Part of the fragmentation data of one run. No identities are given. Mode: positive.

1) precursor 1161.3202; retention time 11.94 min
265.255 40
307.262 53
309.282 178
310.283 72
1156.823 43
1157.317 184
1157.819 278
1158.328 137
1158.828 113
1161.319 999

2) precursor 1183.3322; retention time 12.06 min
265.253 13
307.262 50
309.279 171
310.285 40
745.504 10
1180.338 10
1180.854 19
1181.358 19
1181.496 9
1183.336 999

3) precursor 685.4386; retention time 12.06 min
311.258 30
615.498 396
616.501 173
617.509 36
685.437 999

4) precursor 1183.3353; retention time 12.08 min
95.087 9
121.100 8
123.116 7
263.240 9
265.253 9
307.265 27
308.265 9
309.280 154
310.284 39
335.298 7
613.439 7
1179.309 13
1180.352 15
1180.865 23
1181.362 29
1181.780 8
1183.333 999

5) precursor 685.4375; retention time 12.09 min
615.495 368
616.499 132
617.506 44
685.434 999

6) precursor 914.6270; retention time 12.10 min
309.279 126
310.290 24
891.296 29
914.628 999

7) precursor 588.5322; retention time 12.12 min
587.416 16
587.549 190
588.534 999

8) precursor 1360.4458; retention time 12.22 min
283.265 20
309.280 390
310.282 81
701.487 20
1357.452 18
1357.966 32
1358.469 29
1360.444 999

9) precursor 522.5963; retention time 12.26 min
256.263 51
268.304 68
522.599 999

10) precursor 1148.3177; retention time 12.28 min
283.263 79
309.279 140
310.285 55
1144.827 75
1145.317 87
1145.833 66
1146.336 54
1148.318 999

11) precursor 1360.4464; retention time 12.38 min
265.256 17
309.279 307
310.281 86
1357.457 32
1357.962 21
1358.435 32
1360.448 999

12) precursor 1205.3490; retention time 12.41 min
135.119 11
265.253 15
307.264 49
309.279 154
310.284 40
311.284 15
569.394 11
899.958 9
914.296 10
914.641 12
914.970 12
915.632 9
1202.371 11
1202.857 18
1203.381 19
1205.348 999

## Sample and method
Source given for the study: food metagenome
Mass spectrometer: maXis
Method: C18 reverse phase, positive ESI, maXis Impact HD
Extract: ethanol-water (19:1)
Material: cooked minced meat
Dataset: GFOP - Food - Italy - Italy plate2
Accession: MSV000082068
